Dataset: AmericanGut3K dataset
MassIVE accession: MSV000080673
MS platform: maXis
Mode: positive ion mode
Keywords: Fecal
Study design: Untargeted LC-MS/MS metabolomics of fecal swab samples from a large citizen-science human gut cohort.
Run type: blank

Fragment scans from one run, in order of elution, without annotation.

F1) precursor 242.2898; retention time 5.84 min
183.1688 (100), 85.1008 (91), 141.0022 (60), 162.1009 (57), 201.9414 (45), 225.9992 (38)

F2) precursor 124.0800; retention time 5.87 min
105.0683 (100)

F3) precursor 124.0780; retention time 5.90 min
113.9668 (100)

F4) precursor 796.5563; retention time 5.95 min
796.5507 (100), 740.0632 (9), 624.7431 (8), 793.2471 (7), 161.0019 (6), 792.5645 (6), 209.8159 (5), 600.8647 (5), 191.0278 (5), 432.7482 (5), 511.8060 (5), 552.0413 (5), 793.5378 (4), 793.1160 (4), 159.0081 (4), 753.8280 (4), 184.1047 (4), 701.9092 (4), 793.3949 (4), 504.9206 (3), 693.0038 (3), 754.0034 (3), 770.2751 (3)

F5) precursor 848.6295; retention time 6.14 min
848.6378 (100), 131.9342 (69), 204.0888 (65), 117.0916 (50), 359.1846 (50), 563.3755 (50), 621.8119 (48), 777.8074 (48), 179.1148 (46), 125.1333 (44), 192.0239 (42), 133.0863 (40), 254.9665 (40), 499.1853 (40), 598.2454 (40), 217.9883 (38), 639.1188 (38), 555.0231 (33)

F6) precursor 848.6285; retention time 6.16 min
848.6359 (100), 117.0937 (33), 118.0690 (16), 101.0945 (14), 157.1255 (13), 349.2698 (13), 363.2423 (13), 331.0052 (12), 518.2800 (12), 257.2129 (12), 99.0786 (11), 348.9041 (11), 204.0858 (10), 263.1289 (10), 317.9574 (10), 602.3448 (10), 805.0203 (10), 442.2849 (9), 175.1362 (9), 667.0312 (8), 506.3058 (8), 685.1774 (8), 753.2497 (8), 831.1479 (8), 846.8787 (8)

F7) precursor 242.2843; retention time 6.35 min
242.2863 (100), 171.1518 (13), 143.9796 (11), 192.9742 (6), 173.1143 (6), 144.9850 (5)

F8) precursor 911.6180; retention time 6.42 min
911.6248 (100), 907.6955 (7), 908.6663 (6), 87.0449 (6), 461.2707 (5), 266.8580 (5), 654.0416 (5), 871.0069 (5), 387.2374 (5), 625.9282 (5), 599.6796 (5), 735.5394 (5), 838.4706 (5), 87.1006 (5), 909.7050 (5), 332.1326 (4), 727.4739 (4), 906.5027 (4), 376.1945 (4), 564.8958 (4), 647.1104 (4), 909.1979 (4), 385.0659 (4), 284.1977 (3), 803.0227 (3), 906.6617 (3), 385.2404 (3), 658.1662 (3)

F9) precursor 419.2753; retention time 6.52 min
419.2782 (100), 360.1917 (9), 177.1578 (9), 415.2160 (8), 142.9412 (8), 140.8997 (7), 294.1085 (7), 116.9938 (6), 336.9837 (6), 317.0226 (5), 377.6606 (5), 379.1590 (5)

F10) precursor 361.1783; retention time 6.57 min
361.1752 (100), 327.2708 (16), 118.0353 (7), 341.2409 (6), 125.0322 (6), 323.2378 (6), 324.2412 (6), 359.3664 (5), 359.2373 (5), 109.1001 (5), 235.1258 (4), 301.2133 (4), 320.1965 (4), 319.2233 (4)

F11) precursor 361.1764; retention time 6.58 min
361.1762 (100), 160.8607 (13), 326.2245 (10), 101.0714 (9), 358.7984 (9), 359.1987 (9), 318.2062 (9), 140.9978 (8), 134.0313 (8), 163.0130 (8), 81.0684 (7), 121.0326 (7), 80.9468 (7), 99.1156 (7), 255.2140 (6), 265.2579 (6), 288.8307 (6), 359.2478 (6), 90.9778 (5)

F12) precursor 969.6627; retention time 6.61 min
969.6685 (100), 463.2096 (12), 967.3156 (12), 912.0166 (9), 128.1087 (8), 121.1032 (8), 769.4495 (8), 723.2521 (7), 697.2903 (7), 911.0720 (7), 206.8936 (7), 356.9892 (7), 430.1064 (7), 968.0479 (7), 965.7245 (6), 739.0092 (6), 319.8505 (5), 966.7064 (5), 603.0264 (5), 519.2554 (5), 892.9004 (5), 967.6511 (5)

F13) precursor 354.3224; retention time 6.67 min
331.3048 (100), 354.3273 (40), 313.2941 (22), 314.2977 (22), 147.0841 (16), 266.1911 (12), 332.3101 (12), 77.0054 (10), 79.0215 (10), 111.0610 (10), 139.0815 (9), 315.2930 (9), 89.0574 (9), 334.2032 (9), 113.0235 (9), 149.0938 (8), 325.1210 (8), 101.0404 (8), 288.9454 (8), 308.8533 (8), 308.9086 (7), 331.2557 (7), 335.2037 (7), 326.0828 (6), 233.2217 (5)

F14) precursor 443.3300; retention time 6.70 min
443.3335 (100), 80.9517 (10), 327.2597 (8), 164.9322 (7), 174.9794 (7), 218.8889 (7), 399.2741 (7), 350.3084 (6), 127.0096 (6), 407.3029 (6)

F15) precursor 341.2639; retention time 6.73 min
341.2638 (100), 281.3074 (15), 305.7060 (14), 321.2832 (13), 80.9450 (12), 86.0633 (12), 249.9439 (11), 172.9572 (10), 264.1108 (10), 196.0847 (9), 212.2067 (8), 103.0853 (7), 165.1611 (7), 248.0036 (6)

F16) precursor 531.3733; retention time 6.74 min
127.0753 (100), 204.0537 (93), 388.2473 (85), 364.7122 (75), 413.8980 (68), 189.0696 (63), 295.1049 (60), 296.2202 (60), 449.2137 (60), 443.9094 (50), 515.3585 (50), 237.0943 (48), 359.2173 (40)

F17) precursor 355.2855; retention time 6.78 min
331.3001 (100), 255.1352 (28), 131.0776 (26), 287.2300 (26), 332.3042 (25), 163.1232 (24), 85.0438 (23), 117.0717 (22), 313.2969 (22), 147.0879 (21), 135.0802 (18), 293.2750 (18), 203.1807 (16), 205.0893 (16), 89.0399 (16), 254.9527 (16), 87.0243 (13), 338.2378 (13), 353.1870 (12)

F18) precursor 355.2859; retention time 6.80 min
331.3003 (100), 332.3038 (81), 147.0818 (31), 197.0860 (25), 313.2940 (25), 296.2733 (23), 195.1595 (22), 245.2313 (22), 83.0843 (21), 350.3066 (20), 105.0349 (19), 295.2776 (19), 207.0954 (19), 135.0802 (18), 147.1160 (18), 76.0273 (16), 102.0393 (16), 156.9433 (16), 297.0712 (16), 81.0680 (15), 99.0637 (15), 164.9311 (14), 152.1535 (13), 129.0712 (12)

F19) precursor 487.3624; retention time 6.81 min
487.3591 (100), 386.7231 (3), 121.1022 (3), 245.2203 (3), 461.1809 (3), 467.2199 (3), 471.2903 (2), 244.1637 (2), 426.4051 (2)

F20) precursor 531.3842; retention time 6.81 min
531.3870 (100), 258.8491 (5), 198.1523 (4), 242.2853 (4), 327.0026 (4), 120.0937 (4), 450.3491 (4), 160.9643 (4), 491.1766 (3), 164.9269 (3), 428.3494 (3), 493.3458 (3), 517.2023 (3), 133.0843 (3)

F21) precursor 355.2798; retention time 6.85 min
355.2824 (100), 331.3069 (33), 332.2951 (13), 75.0261 (8), 119.0864 (5), 211.0431 (5), 313.2958 (4), 143.0882 (4), 333.2976 (4), 230.0932 (4), 353.2789 (4), 79.0186 (4), 115.0583 (4), 237.2066 (3), 345.8108 (3), 121.0694 (3), 132.0854 (3), 147.0855 (3), 313.2534 (3), 228.1817 (3), 292.1288 (3), 331.2550 (3), 99.0628 (3), 75.9299 (3), 158.1082 (3), 225.2172 (2), 314.3059 (2)

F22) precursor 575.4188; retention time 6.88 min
575.4111 (100), 397.3311 (10), 526.9943 (10), 261.0149 (9), 141.1620 (9), 306.9388 (9), 90.9725 (8), 386.9787 (7), 390.8681 (7), 168.0355 (7), 212.9123 (7), 243.2843 (7), 265.1223 (7), 307.1004 (6), 409.2570 (6), 557.3767 (6), 573.3339 (6), 534.1477 (6), 534.3599 (6), 304.1390 (5), 419.2209 (5), 573.4930 (5)

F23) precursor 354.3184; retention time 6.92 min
331.3008 (100), 332.3089 (74), 354.3184 (69), 313.2924 (40), 349.3073 (32), 131.0909 (26), 77.0050 (20), 253.2998 (17), 294.1591 (16), 331.2605 (15), 111.0009 (14), 333.2876 (14), 113.0798 (12), 222.7448 (12), 97.0994 (12), 117.0652 (11), 164.1122 (11), 254.3052 (11), 295.2767 (11), 115.0830 (11), 149.0999 (11), 251.2043 (10), 297.0919 (10), 111.0588 (10), 167.0164 (10), 230.1326 (9), 351.3141 (9), 157.1047 (9)

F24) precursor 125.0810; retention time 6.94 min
125.0840 (100), 84.0554 (23), 102.9487 (16)

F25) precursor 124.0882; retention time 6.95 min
124.0870 (100), 99.3683 (3)

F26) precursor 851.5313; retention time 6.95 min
851.5338 (100), 285.2418 (10), 633.0629 (8), 407.0504 (8), 204.0915 (8), 848.6097 (7), 141.1220 (7), 142.9516 (7), 299.2619 (7), 655.8419 (7), 687.8578 (7), 814.4669 (7), 248.9509 (6), 335.0525 (6), 496.2881 (6), 544.5239 (6), 87.0439 (6), 322.8311 (6), 736.4417 (6), 748.4595 (6), 232.1622 (5), 847.5827 (5), 311.1880 (5), 461.9496 (5), 841.3503 (5), 849.6567 (5), 849.8269 (5)

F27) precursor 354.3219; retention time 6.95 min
331.3017 (100), 313.2946 (82), 354.3241 (48), 147.0890 (42), 314.2983 (36), 141.1623 (30), 79.0229 (29), 100.0728 (28), 233.1776 (26), 237.8809 (23), 286.2655 (20), 89.0411 (19), 101.0427 (19), 146.1050 (19), 313.2286 (19), 212.1857 (18), 149.1008 (18), 180.0979 (17), 145.1048 (16), 121.0660 (15), 131.0850 (14), 161.1002 (13), 265.2675 (13), 350.3112 (13)

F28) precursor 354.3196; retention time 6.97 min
331.3011 (100), 313.2906 (25), 85.0989 (14), 99.0626 (14), 97.1074 (13), 127.1069 (13), 147.0833 (13), 95.0141 (12), 113.0748 (12), 77.0055 (11), 81.0689 (11), 119.0540 (11), 113.0219 (11), 214.1236 (10), 264.2417 (10), 79.0227 (10), 237.0481 (9), 127.9846 (8), 331.2622 (8), 332.3101 (8), 291.1602 (8), 314.2923 (8), 267.1869 (7)

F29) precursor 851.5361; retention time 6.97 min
851.5350 (100), 193.0603 (11), 178.9245 (10), 259.0216 (9), 378.8969 (9), 691.4531 (9), 847.6027 (9), 299.2517 (8), 529.3473 (8), 550.3553 (7), 291.0084 (7), 517.1589 (7), 806.5145 (7), 830.9872 (7), 88.0842 (6), 581.0560 (6), 760.5297 (6), 313.0565 (6), 849.2711 (6), 407.0352 (6), 457.2761 (6), 567.2316 (6), 766.4665 (6), 805.5250 (6), 723.0576 (5), 741.2028 (5), 748.3884 (5), 748.5101 (5)

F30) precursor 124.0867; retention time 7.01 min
124.0871 (100), 107.0744 (4)
